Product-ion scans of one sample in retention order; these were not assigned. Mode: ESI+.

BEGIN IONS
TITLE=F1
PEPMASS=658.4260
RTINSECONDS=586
658.427 100
292.146 41
599.399 23
546.298 20
228.128 19
184.062 17
310.155 17
246.141 16
598.405 15
230.146 12
246.062 11
314.134 11
151.021 11
503.851 10
368.255 10
204.971 10
274.137 10
292.197 10
311.168 10
529.675 10
547.331 10
157.074 10
END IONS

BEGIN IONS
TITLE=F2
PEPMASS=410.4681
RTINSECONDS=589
410.466 100
301.134 22
186.209 11
243.276 11
251.043 10
394.164 9
400.043 9
184.878 9
128.991 8
158.117 8
202.890 8
109.093 7
104.987 7
270.314 7
136.003 6
199.102 6
214.245 6
279.134 6
246.019 5
132.868 5
349.202 4
407.907 4
END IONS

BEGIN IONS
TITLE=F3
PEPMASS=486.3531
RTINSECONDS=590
486.352 100
374.224 63
483.530 18
176.059 14
341.301 13
375.229 12
184.878 12
151.105 11
282.837 10
136.874 10
223.111 9
241.114 9
168.056 9
190.976 9
309.093 9
345.161 9
377.190 9
126.086 9
183.034 9
200.850 9
135.100 8
144.096 8
END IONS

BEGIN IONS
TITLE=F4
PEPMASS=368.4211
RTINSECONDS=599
368.423 100
162.041 14
147.000 14
149.066 12
110.071 11
184.882 11
213.100 11
272.141 10
111.070 10
175.110 9
180.059 9
366.724 9
142.888 8
138.890 8
188.105 8
187.038 8
230.132 8
176.061 7
312.331 7
174.057 7
261.008 7
287.159 7
END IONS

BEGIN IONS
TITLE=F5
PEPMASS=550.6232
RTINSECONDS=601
550.625 100
309.065 16
547.232 16
125.927 15
505.379 15
107.032 14
177.105 14
406.146 14
185.878 14
226.979 14
257.216 14
409.836 14
226.940 13
154.951 13
465.538 13
394.397 13
133.067 12
356.855 12
428.171 12
219.090 12
471.782 12
321.186 12
END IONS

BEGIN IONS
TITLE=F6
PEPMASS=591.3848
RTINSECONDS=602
591.381 100
213.065 46
479.257 20
167.057 19
214.073 19
206.883 14
193.075 14
537.321 14
129.036 14
124.985 13
521.306 13
230.977 13
327.340 13
167.974 13
232.066 13
273.037 13
240.091 12
587.547 12
183.046 12
344.806 12
274.112 12
531.398 12
END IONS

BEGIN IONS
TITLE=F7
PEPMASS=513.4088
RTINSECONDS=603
513.409 100
226.252 14
147.000 12
282.320 11
116.978 11
256.283 11
511.266 10
124.919 10
466.061 10
216.117 10
279.942 10
269.804 10
284.806 9
511.564 9
492.564 9
284.259 8
261.111 8
310.345 8
454.194 8
182.874 8
269.155 8
346.814 8
END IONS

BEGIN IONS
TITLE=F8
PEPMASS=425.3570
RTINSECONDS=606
425.356 100
120.968 15
184.873 14
107.030 12
309.142 12
176.054 12
106.045 11
290.972 11
186.003 10
142.150 10
158.010 10
168.092 10
136.072 10
160.028 10
184.996 10
99.966 9
101.048 9
195.003 9
210.089 9
162.982 9
140.069 9
321.158 9
END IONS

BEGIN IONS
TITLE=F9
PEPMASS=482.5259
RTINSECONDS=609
482.526 100
254.276 39
184.875 35
465.526 29
80.035 20
464.510 20
441.295 19
140.889 18
116.036 15
226.248 15
218.908 14
286.303 14
309.254 14
177.094 14
255.278 13
469.367 13
449.811 13
184.034 13
196.965 13
253.110 13
259.174 13
325.361 13
END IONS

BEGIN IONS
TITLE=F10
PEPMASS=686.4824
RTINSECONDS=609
269.095 100
251.084 74
325.158 32
187.063 23
628.441 19
233.073 16
256.910 15
670.479 14
253.085 14
469.350 14
216.126 14
206.077 13
204.050 13
216.088 13
244.131 12
326.163 12
185.063 12
216.911 12
223.094 12
290.146 12
270.150 12
333.015 12
END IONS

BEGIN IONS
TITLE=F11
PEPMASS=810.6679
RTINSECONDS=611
184.062 100
207.989 44
808.599 41
145.108 32
603.537 30
146.968 17
749.508 17
433.938 15
482.867 15
86.080 14
87.023 14
185.068 13
336.828 13
146.110 12
208.992 12
421.016 12
406.708 12
528.338 12
120.949 12
443.100 12
750.504 12
606.539 11
END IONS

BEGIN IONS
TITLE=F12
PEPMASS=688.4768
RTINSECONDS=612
688.474 100
251.083 80
325.153 79
686.456 70
233.069 53
226.943 45
269.094 39
205.075 34
308.145 32
309.149 32
307.143 31
437.277 29
215.069 25
286.974 24
329.250 23
198.856 23
580.313 23
628.446 23
352.811 22
685.662 22
307.184 22
430.928 21
END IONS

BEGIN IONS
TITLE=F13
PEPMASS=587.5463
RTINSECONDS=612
587.549 100
441.305 18
373.213 17
285.125 17
531.356 17
103.991 16
167.031 16
162.989 15
133.067 15
187.003 14
205.923 14
442.293 14
183.052 14
476.302 14
221.014 14
316.155 14
170.994 13
215.069 13
224.003 12
169.084 12
133.982 12
193.035 12
END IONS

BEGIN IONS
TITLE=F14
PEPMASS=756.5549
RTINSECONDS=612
184.062 100
337.101 35
363.284 19
573.483 18
338.098 14
120.951 12
364.286 11
399.237 11
332.863 10
137.887 10
308.838 10
233.012 10
551.503 10
337.288 9
185.064 9
697.488 9
418.307 9
95.069 9
146.971 9
254.044 8
397.254 8
695.483 8
END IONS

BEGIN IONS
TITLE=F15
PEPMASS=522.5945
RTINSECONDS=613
522.592 100
184.873 11
176.059 10
270.306 10
254.273 9
250.136 7
95.063 7
421.117 7
163.091 6
221.111 6
270.265 6
333.229 6
282.309 6
102.050 6
253.797 6
475.369 6
519.482 6
151.995 6
216.918 6
478.529 5
84.881 5
306.053 5
END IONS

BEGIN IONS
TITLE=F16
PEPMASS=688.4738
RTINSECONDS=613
688.472 100
205.074 35
251.083 32
216.088 19
308.144 19
309.145 19
610.468 18
119.073 15
210.992 15
631.409 15
128.139 14
270.098 14
628.443 14
576.358 14
147.007 14
404.741 14
626.503 14
286.947 13
256.092 13
367.173 13
517.332 13
233.062 13
END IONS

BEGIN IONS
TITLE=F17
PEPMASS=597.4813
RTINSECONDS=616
225.067 100
264.117 45
207.056 22
236.118 21
179.058 19
281.128 17
488.284 17
263.119 16
197.066 13
183.030 13
190.111 12
282.129 12
192.124 11
280.111 11
411.268 11
161.045 11
176.057 11
123.028 10
209.104 9
338.191 9
189.044 9
220.085 9
END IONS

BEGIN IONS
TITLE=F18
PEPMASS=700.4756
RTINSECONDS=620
700.473 100
320.139 27
641.449 16
640.458 14
246.137 13
258.826 13
117.072 12
263.136 12
540.843 12
333.952 11
328.035 11
506.347 11
335.024 11
395.267 11
481.801 11
292.184 10
698.500 10
302.132 10
312.950 10
313.277 10
365.264 10
415.336 10
END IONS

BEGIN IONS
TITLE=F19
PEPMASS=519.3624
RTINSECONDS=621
519.360 100
407.236 43
270.308 16
409.239 12
123.101 10
315.049 10
226.937 9
133.076 9
150.985 9
146.998 9
253.917 9
391.190 9
153.044 9
254.894 8
158.947 8
368.985 8
104.983 8
407.340 8
270.268 8
464.518 8
176.053 7
255.008 7
END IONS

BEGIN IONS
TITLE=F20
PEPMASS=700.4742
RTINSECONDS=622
700.474 100
640.454 24
320.146 22
321.143 10
641.471 10
589.357 9
274.134 8
468.907 8
226.075 8
528.331 8
232.884 8
394.058 8
202.087 8
282.837 8
169.109 8
698.472 8
256.126 7
440.830 7
353.222 7
675.491 7
226.942 7
275.135 7
END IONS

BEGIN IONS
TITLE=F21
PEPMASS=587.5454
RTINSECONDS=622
587.546 100
226.946 15
152.000 9
168.025 8
325.989 7
519.373 7
284.259 7
200.153 6
228.118 6
283.255 6
303.994 6
346.869 6
395.160 6
167.070 6
212.169 6
385.190 6
216.020 6
327.779 6
418.807 6
545.629 6
567.293 6
585.423 6
END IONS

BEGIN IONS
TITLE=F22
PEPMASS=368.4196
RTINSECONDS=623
368.420 100
175.018 12
161.078 12
183.103 12
197.099 12
228.221 11
166.090 11
184.876 11
324.323 10
213.105 9
265.142 9
281.201 9
316.384 9
222.025 9
189.107 9
211.096 9
183.181 8
173.117 8
311.144 8
350.273 8
224.133 8
103.993 7
END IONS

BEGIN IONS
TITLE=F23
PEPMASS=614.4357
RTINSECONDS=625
614.437 100
502.312 52
239.084 30
282.212 16
373.161 15
209.148 14
91.022 14
503.308 14
107.951 13
611.435 13
216.936 13
482.762 13
275.157 13
314.972 12
225.069 12
211.085 12
264.259 11
185.137 11
223.060 11
390.185 11
309.188 11
103.022 10
END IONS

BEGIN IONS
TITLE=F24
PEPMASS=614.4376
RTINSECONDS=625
614.438 100
502.307 39
282.266 15
371.230 14
409.470 14
460.333 14
504.393 13
558.366 13
204.121 13
283.264 12
311.317 12
264.262 12
312.328 12
297.266 11
467.376 11
612.423 11
333.215 11
374.143 11
107.067 11
168.048 11
242.858 11
325.225 11
END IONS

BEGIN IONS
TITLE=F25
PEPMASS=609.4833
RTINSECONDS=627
204.127 100
276.114 46
105.048 26
310.307 24
202.109 24
248.116 23
281.285 19
282.281 19
205.137 19
184.893 18
121.071 17
250.136 16
127.068 16
204.173 15
164.912 15
249.124 15
109.084 15
283.309 15
216.910 14
121.047 14
277.133 14
457.799 14
END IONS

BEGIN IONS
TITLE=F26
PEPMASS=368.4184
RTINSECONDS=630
368.418 100
324.322 14
256.258 11
281.133 10
97.088 10
271.157 9
164.018 9
176.056 9
325.321 9
214.972 8
213.100 8
245.217 8
341.238 8
238.159 7
138.892 7
165.049 7
168.125 7
233.011 7
186.985 6
285.141 6
269.157 6
201.812 5
END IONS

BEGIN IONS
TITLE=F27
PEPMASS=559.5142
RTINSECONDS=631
559.512 100
90.954 8
158.945 8
157.024 8
242.275 8
107.949 7
498.147 7
404.944 7
89.041 7
384.994 7
80.931 7
499.195 7
389.242 7
206.883 6
238.070 6
454.211 6
469.190 6
282.262 6
162.984 6
184.873 6
492.555 6
213.971 6
END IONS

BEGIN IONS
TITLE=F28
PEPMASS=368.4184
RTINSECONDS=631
368.419 100
102.076 9
213.102 9
285.299 9
324.315 9
178.080 8
183.178 8
252.042 8
309.190 7
286.294 7
172.038 6
231.128 6
242.932 6
212.091 6
281.067 6
326.197 6
326.114 5
365.404 5
202.067 4
362.064 3
362.650 3
END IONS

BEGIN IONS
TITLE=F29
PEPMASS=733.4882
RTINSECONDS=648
733.489 100
184.062 41
621.369 26
226.941 24
185.061 20
279.087 20
673.504 18
673.460 17
133.090 15
235.956 15
496.340 15
527.954 15
731.603 14
283.148 14
280.086 13
117.987 13
323.804 13
580.596 13
335.018 13
731.540 13
218.909 12
338.919 12
END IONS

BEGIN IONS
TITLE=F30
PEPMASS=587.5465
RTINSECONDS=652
587.546 100
204.903 10
233.020 10
525.579 9
215.912 9
319.162 9
256.804 9
147.005 9
202.887 9
493.556 9
256.957 8
124.082 8
309.159 8
90.050 8
134.986 8
226.940 8
433.199 8
325.149 7
103.991 7
162.892 7
163.042 7
177.065 7
END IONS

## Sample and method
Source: Homo sapiens
Acquired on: maXis
Method: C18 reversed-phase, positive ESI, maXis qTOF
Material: sputum
Title: Cross Sectional CF Sputum Samples
